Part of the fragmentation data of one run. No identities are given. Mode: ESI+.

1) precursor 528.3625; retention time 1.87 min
+++ (> 25 %) | 469.2873, 528.3621
++ (5–25 %) | 104.1077, 425.2556
+ (≤ 5 %) | 161.0180, 184.0735, 339.2821, 425.2791, 427.0166, 487.3144

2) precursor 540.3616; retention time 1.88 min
+++ (> 25 %) | 184.0726, 457.1639, 499.1917, 504.4142
++ (5–25 %) | 104.1099, 125.0012

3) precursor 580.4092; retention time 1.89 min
+++ (> 25 %) | 522.3543
++ (5–25 %) | 184.0733, 504.3447, 580.4020
+ (≤ 5 %) | 104.1096, 440.2499

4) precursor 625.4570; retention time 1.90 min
+++ (> 25 %) | 184.0734, 625.4566
++ (5–25 %) | 104.1084, 185.0769, 237.0838, 431.3067
+ (≤ 5 %) | 344.1939, 431.3358, 477.2582, 623.3976

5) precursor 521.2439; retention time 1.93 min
+++ (> 25 %) | 213.0505, 259.0141, 465.1794
++ (5–25 %) | 184.0747, 195.0375, 401.2002, 409.1106, 461.2049, 477.2213, 521.2390

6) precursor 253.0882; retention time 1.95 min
+++ (> 25 %) | 59.0644, 116.9688, 195.0361
++ (5–25 %) | 134.9792, 253.0895
+ (≤ 5 %) | 88.9380, 114.9536, 152.9903

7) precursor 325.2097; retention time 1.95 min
+++ (> 25 %) | 325.2105
+ (≤ 5 %) | 129.0692, 184.0745, 195.1932, 309.2171

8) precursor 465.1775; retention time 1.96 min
+++ (> 25 %) | 259.0154, 465.1789
++ (5–25 %) | 147.0239, 213.0499, 321.0270, 377.0872, 409.1220
+ (≤ 5 %) | 175.0139, 195.0386, 433.1484

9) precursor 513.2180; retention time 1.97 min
+++ (> 25 %) | 457.1515, 513.2193
++ (5–25 %) | 232.9833, 319.1957
+ (≤ 5 %) | 250.9846

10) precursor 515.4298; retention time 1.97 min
+++ (> 25 %) | 104.1086, 195.0350, 321.2011, 456.2820, 458.1543, 459.1540, 515.4271
++ (5–25 %) | 245.2224, 263.2370, 281.2389

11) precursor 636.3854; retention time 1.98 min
+++ (> 25 %) | 636.3891
++ (5–25 %) | 184.0736
+ (≤ 5 %) | 125.0032, 184.0945, 339.8775, 441.9778, 526.2102, 617.9951, 618.0215, 634.4208

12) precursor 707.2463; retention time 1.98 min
+++ (> 25 %) | 427.0108, 457.1501, 513.2122, 707.2477
++ (5–25 %) | 217.0177
+ (≤ 5 %) | 232.9844, 324.9111, 445.0199, 511.3605, 647.2796

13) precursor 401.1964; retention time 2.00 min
+++ (> 25 %) | 319.1930, 401.1964
+ (≤ 5 %) | 207.0669, 341.0967

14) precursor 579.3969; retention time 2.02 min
+++ (> 25 %) | 59.0657, 355.2110, 519.2368, 579.3902
++ (5–25 %) | 184.0723, 355.2475, 436.1699, 465.1705, 465.1920, 549.3160

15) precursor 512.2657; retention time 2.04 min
+++ (> 25 %) | 184.0734, 494.3502
++ (5–25 %) | 104.1079, 105.1117, 124.9995, 185.0763, 186.0767, 327.2920, 493.3461, 510.3568

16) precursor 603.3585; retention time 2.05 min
+++ (> 25 %) | 195.0357, 603.3600
++ (5–25 %) | 116.9693

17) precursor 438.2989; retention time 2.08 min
+++ (> 25 %) | 266.2835, 438.2973
++ (5–25 %) | 284.2931, 420.2850
+ (≤ 5 %) | 195.0369, 364.2591, 378.2417, 385.2008, 385.3095, 403.3217

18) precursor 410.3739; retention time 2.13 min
+++ (> 25 %) | 59.0646, 149.0235, 369.2108, 410.3729
++ (5–25 %) | 167.0351, 261.1488, 393.2231
+ (≤ 5 %) | 71.0930, 113.1352, 115.0760

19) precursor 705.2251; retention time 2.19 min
+++ (> 25 %) | 217.0171, 511.1987, 705.2270
++ (5–25 %) | 455.1350
+ (≤ 5 %) | 511.3448, 649.1657

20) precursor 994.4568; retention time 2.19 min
+++ (> 25 %) | 433.1527, 489.2158, 506.2418, 994.4484
++ (5–25 %) | 377.0946, 865.3042, 921.3572, 977.4205
+ (≤ 5 %) | 377.1117, 977.4451

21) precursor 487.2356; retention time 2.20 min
+++ (> 25 %) | 232.9867, 235.1078, 427.0128, 487.2373
++ (5–25 %) | 148.8887, 217.0982, 281.0685, 281.0878, 324.9108, 445.0130

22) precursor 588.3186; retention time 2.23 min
+++ (> 25 %) | 195.0342, 200.0431, 394.0675, 588.3192
++ (5–25 %) | 59.0616, 100.1170, 433.1596, 489.2195, 528.2253, 570.3833

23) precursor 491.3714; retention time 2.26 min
+++ (> 25 %) | 491.3717
++ (5–25 %) | 195.0367, 211.1284, 235.0777, 433.2661, 435.1598
+ (≤ 5 %) | 303.2321, 378.0968, 431.0077, 431.1688

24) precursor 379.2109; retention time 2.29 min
+++ (> 25 %) | 149.0220, 249.0568, 296.1963, 297.1984
++ (5–25 %) | 221.0587, 229.1259, 249.0771, 279.2200, 295.1904, 361.2200

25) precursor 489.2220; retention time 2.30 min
+++ (> 25 %) | 232.9830, 489.2210
++ (5–25 %) | 146.8714, 148.8893, 294.9931
+ (≤ 5 %) | 241.0606, 250.9935, 377.0945, 433.1597

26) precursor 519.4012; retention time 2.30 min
+++ (> 25 %) | 519.4023
++ (5–25 %) | 321.0406, 377.2506, 377.2643, 459.3005, 460.2484, 483.3867, 501.3959
+ (≤ 5 %) | 195.0983, 459.2869

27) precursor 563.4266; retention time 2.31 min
+++ (> 25 %) | 563.4257
++ (5–25 %) | 339.2511, 504.2556
+ (≤ 5 %) | 59.0665, 283.1858, 448.2219, 503.2066, 545.3679, 545.4124, 546.3104

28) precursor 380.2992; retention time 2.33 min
+++ (> 25 %) | 279.2162
++ (5–25 %) | 55.0612, 149.0236, 150.0263, 279.2452, 280.2208, 295.1952, 297.2273, 320.2492, 339.2706

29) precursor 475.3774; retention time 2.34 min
+++ (> 25 %) | 295.1959, 355.2171, 475.3734
++ (5–25 %) | 313.1938, 355.2400
+ (≤ 5 %) | 415.1740

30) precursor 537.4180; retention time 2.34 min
+++ (> 25 %) | 477.2782, 519.3965, 537.4105
++ (5–25 %) | 321.0234, 339.2383, 343.2668, 502.4194, 519.4182
+ (≤ 5 %) | 121.1038

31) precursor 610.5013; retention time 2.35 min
+++ (> 25 %) | 184.0739, 279.2308, 490.2279, 557.4501, 575.4686, 593.4780
++ (5–25 %) | 297.2540, 416.2088, 524.3635, 557.4750

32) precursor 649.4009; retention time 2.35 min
+++ (> 25 %) | 649.4063
++ (5–25 %) | 184.0732
+ (≤ 5 %) | 319.1904, 572.1399, 589.4087

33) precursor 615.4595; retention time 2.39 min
+++ (> 25 %) | 184.0731, 615.4592
++ (5–25 %) | 125.0019, 337.2310, 341.3024, 524.3690, 546.3466, 555.3537
+ (≤ 5 %) | 184.0941, 506.3574

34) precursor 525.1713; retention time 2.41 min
+++ (> 25 %) | 184.0733, 506.3578, 507.3648
++ (5–25 %) | 104.1089, 124.9996, 185.0766
+ (≤ 5 %) | 86.0985, 341.3000, 342.3118, 522.7200

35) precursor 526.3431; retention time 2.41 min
+++ (> 25 %) | 184.0734, 185.0762, 186.0780, 508.3654
++ (5–25 %) | 86.0987, 104.1082, 105.1107, 125.0001, 343.3096, 524.7321

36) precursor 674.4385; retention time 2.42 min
+++ (> 25 %) | 184.0732, 674.4380
++ (5–25 %) | 614.1829, 616.1752, 639.4436
+ (≤ 5 %) | 383.2062, 469.3515, 546.3442, 614.4171, 616.2098

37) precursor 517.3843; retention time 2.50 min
+++ (> 25 %) | 195.0410, 517.3871
++ (5–25 %) | 116.9779, 232.9791, 235.0793, 237.1459, 239.1638, 301.2132, 303.2377, 459.2795

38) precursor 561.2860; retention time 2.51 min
+++ (> 25 %) | 459.2128, 520.2762, 561.2828
++ (5–25 %) | 59.0637, 441.1714, 487.2797, 501.2647
+ (≤ 5 %) | 146.9831, 477.2325, 487.2962

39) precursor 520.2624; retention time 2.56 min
+++ (> 25 %) | 321.0261, 377.0927, 433.1542, 459.2155, 479.2024, 503.2314, 520.2680
++ (5–25 %) | 147.0212, 377.1190, 502.3643

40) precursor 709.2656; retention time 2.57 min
+++ (> 25 %) | 427.0121, 709.2686
++ (5–25 %) | 324.9076, 445.0226
+ (≤ 5 %) | 232.9835, 515.2357, 515.3723

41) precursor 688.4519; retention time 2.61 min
+++ (> 25 %) | 525.1781, 581.2429, 637.3015, 688.4539
++ (5–25 %) | 184.0738, 337.0259, 393.0854, 397.2247, 469.1140, 653.4617

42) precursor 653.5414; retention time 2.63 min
+++ (> 25 %) | 581.2420, 637.3060
++ (5–25 %) | 184.0732, 653.5489
+ (≤ 5 %) | 59.0640, 459.3481, 525.1778, 525.1969, 597.2350

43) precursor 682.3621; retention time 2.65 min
+++ (> 25 %) | 637.3036, 682.3632
++ (5–25 %) | 581.2436
+ (≤ 5 %) | 337.0220, 393.0845, 469.1258, 525.1785, 680.1968

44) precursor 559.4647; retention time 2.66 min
+++ (> 25 %) | 523.4418, 541.4636
++ (5–25 %) | 277.2149, 475.3760, 499.2630, 541.3491

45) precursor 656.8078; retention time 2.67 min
+++ (> 25 %) | 581.2461, 583.2534, 637.3045, 639.3098
++ (5–25 %) | 525.1791, 582.2500, 648.3018, 654.3375, 656.8057
+ (≤ 5 %) | 527.1939

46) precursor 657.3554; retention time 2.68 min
+++ (> 25 %) | 584.2519, 640.3135
++ (5–25 %) | 528.1866, 581.2418, 582.2451, 583.2484, 637.3052, 638.3091, 639.3105
+ (≤ 5 %) | 654.3378

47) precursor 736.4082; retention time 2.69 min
+++ (> 25 %) | 736.4105
++ (5–25 %) | 100.1137
+ (≤ 5 %) | 83.0877, 100.0828, 637.3140, 733.9339

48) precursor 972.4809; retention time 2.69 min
+++ (> 25 %) | 637.3057, 654.3311
++ (5–25 %) | 581.2426, 972.4833

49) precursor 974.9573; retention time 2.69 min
+++ (> 25 %) | 637.3050, 659.2883, 974.9590
++ (5–25 %) | 581.2413, 638.3086, 639.3130, 654.3284
+ (≤ 5 %) | 525.1751, 640.3210, 966.4353

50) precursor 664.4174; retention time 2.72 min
+++ (> 25 %) | 184.0729, 664.4177
++ (5–25 %) | 344.3072, 552.2537, 554.2495
+ (≤ 5 %) | 120.0576, 172.9751, 346.3048, 442.2864, 662.1123

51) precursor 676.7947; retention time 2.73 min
+++ (> 25 %) | 184.0726
++ (5–25 %) | 616.4622, 660.2792
+ (≤ 5 %) | 184.0935, 635.4257

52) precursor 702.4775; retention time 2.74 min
+++ (> 25 %) | 661.2952, 702.4700
++ (5–25 %) | 184.0726, 508.3773, 660.2867
+ (≤ 5 %) | 519.3652, 639.4662

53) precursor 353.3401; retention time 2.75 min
+++ (> 25 %) | 232.9819, 293.0054, 353.3392
++ (5–25 %) | 109.0983, 123.1156, 146.8733, 148.8898, 191.1835, 250.9922, 270.1138

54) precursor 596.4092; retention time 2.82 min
+++ (> 25 %) | 403.3570, 596.4148
++ (5–25 %) | 137.0600, 402.1964, 468.3592, 543.3674, 578.4832
+ (≤ 5 %) | 141.0181, 402.3280, 427.3564

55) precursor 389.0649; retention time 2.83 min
+++ (> 25 %) | 116.9682, 195.0358
++ (5–25 %) | 371.0541, 389.0648
+ (≤ 5 %) | 134.9781, 152.9881

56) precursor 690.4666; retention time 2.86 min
+++ (> 25 %) | 690.4683
++ (5–25 %) | 184.0757
+ (≤ 5 %) | 195.0364, 219.1707, 496.3569, 507.3562, 616.1786, 631.3574

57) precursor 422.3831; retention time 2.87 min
+++ (> 25 %) | 151.0932, 319.2849, 321.2110, 405.3527
++ (5–25 %) | 54.0446, 71.0920, 89.0604, 195.0350, 405.3698, 422.3831

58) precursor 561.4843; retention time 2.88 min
+++ (> 25 %) | 561.4833
++ (5–25 %) | 502.2960, 543.4829
+ (≤ 5 %) | 81.0738, 179.1791, 325.2641, 405.3864, 501.1110, 501.3004, 525.4595

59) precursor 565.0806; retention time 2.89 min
+++ (> 25 %) | 195.0358, 371.0542
++ (5–25 %) | 310.9979, 329.0060, 565.0828
+ (≤ 5 %) | 116.9679, 268.9501, 353.0443

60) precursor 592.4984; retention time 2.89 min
+++ (> 25 %) | 377.0900, 433.1516, 557.4561, 575.4642, 592.4984
++ (5–25 %) | 389.3427, 403.3625, 461.3531, 521.4291, 539.4446

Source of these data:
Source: Homo sapiens
Method: QTOF positive mode
Material: plasma
Project: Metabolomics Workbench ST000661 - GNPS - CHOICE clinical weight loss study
